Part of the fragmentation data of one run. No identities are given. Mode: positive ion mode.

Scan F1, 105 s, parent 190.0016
86.9531 41.1, 98.9560 39.5, 109.0260 51.6,
125.9833 45.2, 126.0535 12.1, 139.9767 29.0,
143.9968 40.3, 149.9705 44.4, 150.0532 16.9,
154.9629 33.9, 166.9786 46.0, 167.9690 51.6,
179.9725 52.4, 187.1343 100.0, 189.9978 39.5

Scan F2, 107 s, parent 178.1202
91.0544 32.7, 95.0833 29.3, 95.9459 29.3,
106.9931 19.5, 113.9604 17.1, 116.9722 19.5,
119.0475 25.4, 120.0516 20.0, 128.9491 22.4,
151.9170 29.8, 158.9601 20.0, 161.0547 18.5,
178.1214 100.0

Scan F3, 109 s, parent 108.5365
77.9965 88.1, 87.0054 88.1, 97.0218 88.1,
98.0176 100.0, 99.0134 23.7, 99.0946 76.3,
99.9493 85.5, 106.8863 25.0

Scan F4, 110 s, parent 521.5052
150.9605 24.7, 238.0617 28.0, 242.9201 24.7,
247.9277 34.7, 261.8463 26.0, 283.1524 10.0,
292.1303 31.3, 297.2560 24.7, 306.8951 40.7,
314.2025 21.3, 321.9276 29.3, 332.8944 28.0,
342.8881 26.0, 342.9360 29.3, 344.7348 26.7,
354.8959 31.3, 359.9318 31.3, 385.2495 32.0,
391.2227 30.0, 392.9350 27.3, 429.9002 30.0,
449.7982 24.7, 474.2716 22.0, 474.3279 28.0,
488.1998 28.0, 498.4937 72.7, 498.5363 10.7,
499.4022 13.3, 504.4213 26.7, 507.5054 100.0,
508.0531 7.3, 509.7079 9.3

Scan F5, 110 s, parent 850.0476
138.0151 51.8, 232.9155 33.6, 246.9146 38.2,
257.9462 44.5, 307.9756 40.0, 320.9332 50.9,
329.9739 40.9, 345.9428 46.4, 391.9780 36.4,
414.7892 32.7, 421.9454 64.5, 445.0718 32.7,
450.8992 25.4, 470.9655 33.6, 479.0108 24.6,
504.8813 28.2, 543.9607 31.8, 563.9474 24.6,
583.9585 28.2, 655.9958 73.6, 675.9772 36.4,
676.0183 48.2, 678.3099 35.5, 695.9850 37.3,
696.9924 48.2, 723.0630 44.5, 746.3829 45.4,
752.0090 47.3, 787.9996 33.6, 789.9763 33.6,
805.1057 28.2, 807.9966 100.0, 809.0076 71.8,
810.0173 32.7, 825.4424 33.6, 845.9981 32.7

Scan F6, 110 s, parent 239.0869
109.1020 45.4, 122.0551 5.6, 128.9875 62.9,
152.9823 34.3, 154.0858 46.3, 160.9816 18.5,
163.0006 40.7, 206.0259 59.3, 223.1599 38.0,
225.9960 59.3, 228.9161 38.9, 239.0905 100.0

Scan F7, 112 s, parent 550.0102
115.9605 39.8, 123.1467 44.9, 131.9719 70.4,
133.9676 48.3, 149.0152 50.8, 168.9701 34.7,
268.9250 40.7, 297.2248 27.1, 313.0581 23.7,
319.9330 48.3, 324.8228 44.1, 331.2024 40.7,
339.9089 57.6, 346.1606 39.8, 347.1192 46.6,
384.0210 45.8, 435.4240 58.5, 453.9473 31.3,
477.1500 45.8, 506.9375 41.5, 509.9856 34.7,
511.6255 33.1, 519.4611 66.9, 519.5381 41.5,
520.0140 43.2, 522.5465 13.6, 526.9917 100.0,
527.0276 31.3, 531.4935 44.9, 531.6881 23.7,
532.6007 39.8, 536.0240 32.2, 536.9910 43.2,
538.5076 45.8, 538.9044 18.6, 548.2525 37.3

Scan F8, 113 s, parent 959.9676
125.0845 10.9, 126.0223 5.4, 264.9627 22.3,
395.4725 18.8, 435.1048 23.8, 462.2569 21.3,
471.8629 18.3, 507.5018 26.2, 509.9139 12.9,
539.0476 18.8, 545.9325 18.8, 562.9231 8.9,
580.8398 10.4, 664.8690 17.3, 712.7296 26.2,
770.2103 10.9, 772.8110 14.4, 833.8415 29.7,
881.2927 14.4, 883.2767 27.2, 903.0419 18.8,
910.8724 13.4, 916.7976 16.8, 921.9994 24.8,
923.0198 5.9, 930.1661 16.3, 940.9797 20.8,
941.4771 16.3, 944.1505 21.3, 946.2651 13.4,
950.0173 26.7, 957.9870 16.8, 959.9633 100.0

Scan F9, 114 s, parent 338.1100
152.1694 19.2, 174.0991 66.4, 174.9894 49.1,
176.9830 44.2, 194.9897 50.0, 207.8789 34.6,
227.0220 46.2, 237.1086 37.5, 245.1496 14.4,
253.9769 44.2, 255.0806 33.7, 267.0799 36.6,
271.1693 14.4, 281.8792 10.6, 289.0228 31.7,
310.8147 24.0, 312.0004 31.7, 312.9667 22.1,
313.1848 29.8, 320.0078 53.9, 320.2745 34.6,
329.1833 43.3, 338.1075 100.0

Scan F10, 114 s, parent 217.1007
76.9749 92.0, 98.9382 96.8, 107.0815 74.6,
131.9688 100.0, 137.0569 36.5, 177.0095 82.5,
185.9804 90.5, 191.0102 74.6, 192.9962 57.1,
195.0453 31.8, 199.9874 82.5, 200.2039 76.2

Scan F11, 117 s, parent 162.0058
84.9591 41.3, 94.9322 17.4, 97.9659 30.3,
100.9934 48.6, 102.9687 44.9, 108.0919 64.2,
113.9605 62.4, 115.9983 54.2, 120.0365 71.6,
122.0529 56.9, 125.9822 35.8, 137.9895 42.2,
139.0517 42.2, 143.1056 47.7, 143.9606 61.5,
143.9933 100.0, 145.0862 34.9, 152.0617 62.4

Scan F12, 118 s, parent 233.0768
87.0404 43.3, 105.0344 85.1, 192.9495 53.8,
194.9788 50.8, 207.0516 44.8, 209.0214 71.7,
212.1339 25.4, 216.0051 79.1, 217.0962 100.0,
217.1343 62.7

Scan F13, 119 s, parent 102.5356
79.0172 18.9, 80.0164 19.2, 80.0484 4.2,
84.9604 31.7, 88.0225 100.0

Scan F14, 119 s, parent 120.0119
88.0242 100.0, 97.0340 62.5, 102.9748 43.4

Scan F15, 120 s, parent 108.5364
77.9986 71.3, 79.0166 59.3, 87.0019 100.0,
88.0148 47.2, 91.0259 41.7, 96.0069 44.4,
97.0276 53.7, 97.9186 18.5, 98.0139 63.9

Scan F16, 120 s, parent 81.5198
79.0178 100.0

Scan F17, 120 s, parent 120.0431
78.9848 81.5, 79.0184 50.0, 84.9609 100.0,
91.0487 92.6, 96.9943 79.6, 98.0308 11.1

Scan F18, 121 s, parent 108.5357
81.0725 75.3, 87.0050 100.0, 96.0081 83.5,
97.0295 64.4, 98.0150 82.2, 100.0565 43.8

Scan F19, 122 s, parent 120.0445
78.9830 59.4, 79.0007 79.7, 79.0166 94.2,
84.9612 53.6, 87.0310 100.0, 88.0203 100.0,
102.0548 66.6, 102.9686 62.3

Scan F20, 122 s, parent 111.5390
79.0166 45.8, 87.0050 56.3, 88.0250 100.0,
97.0315 47.2, 98.9579 19.0, 99.0272 6.3,
100.0148 47.2, 100.1241 9.2, 106.0350 38.7,
110.0120 47.2, 110.0328 48.6

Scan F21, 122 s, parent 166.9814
82.0239 29.7, 84.9587 78.9, 102.9726 29.2,
116.0045 29.2, 121.0293 27.4, 125.9530 25.1,
125.9843 100.0, 129.9691 20.6, 130.9636 30.3,
133.0419 10.9, 138.9554 21.7, 139.0702 23.4,
139.9830 43.4, 143.9993 23.4, 162.0046 15.4,
163.0233 27.4, 165.0065 30.9, 166.9809 33.7

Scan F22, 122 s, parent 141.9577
93.8929 30.7, 97.9761 38.0, 100.9553 40.7,
101.1131 19.3, 102.0347 43.3, 108.8516 18.0,
111.0234 21.3, 114.9748 22.7, 125.1023 34.7,
131.0236 100.0, 133.9745 22.7, 136.1762 20.0

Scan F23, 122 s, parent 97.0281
86.0103 100.0, 87.0031 92.2

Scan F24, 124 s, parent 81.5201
79.0170 100.0

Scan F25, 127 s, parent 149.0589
100.0267 100.0, 103.9493 66.7, 132.0008 69.4,
149.0620 72.2

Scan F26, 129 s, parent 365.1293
117.0862 66.2, 123.0431 84.6, 140.9922 73.8,
169.0581 81.5, 211.0407 83.1, 229.0754 93.8,
232.0697 64.6, 241.0460 70.8, 245.0563 100.0,
255.0012 52.3, 267.0507 73.8, 357.2664 53.8,
359.9467 9.2, 361.9370 66.2, 363.2732 53.8

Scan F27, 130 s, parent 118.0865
117.1033 20.6, 117.9524 20.6, 118.0856 100.0,
118.1079 11.3, 118.1425 5.7

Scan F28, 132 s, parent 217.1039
75.8956 55.7, 95.0502 37.9, 97.9913 50.7,
125.1022 35.7, 125.9852 25.7, 154.9455 32.9,
158.9750 37.9, 159.0602 27.9, 174.9682 40.0,
178.0636 40.7, 193.0154 38.6, 195.1923 4.3,
209.0095 31.4, 217.1007 100.0

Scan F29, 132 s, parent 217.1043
97.9874 38.0, 129.9736 45.8, 147.9398 30.3,
155.0644 43.0, 160.9084 14.1, 179.1050 38.7,
181.1594 31.0, 182.1292 36.6, 191.9978 28.9,
194.9675 12.0, 197.0186 33.8, 204.0588 20.4,
207.0914 20.4, 215.0214 25.3, 217.1040 100.0

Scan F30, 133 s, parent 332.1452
87.0403 24.5, 112.9884 38.9, 117.9935 43.7,
149.0624 100.0, 149.0880 22.8, 176.9328 28.1,
186.9956 28.1, 189.0782 22.2, 204.9600 34.1,
205.0397 26.3, 207.1115 28.7, 214.9106 28.7,
222.1423 3.6, 223.0113 43.1, 232.9214 35.3,
248.0872 39.5, 255.1631 24.0, 257.9204 31.1,
262.0874 32.9, 267.0149 18.0, 289.0295 18.6,
290.0544 38.9

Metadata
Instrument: maXis
This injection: method: C18 reverse phase, ESI positive, maXis Impact HD; run type: blank
Dataset: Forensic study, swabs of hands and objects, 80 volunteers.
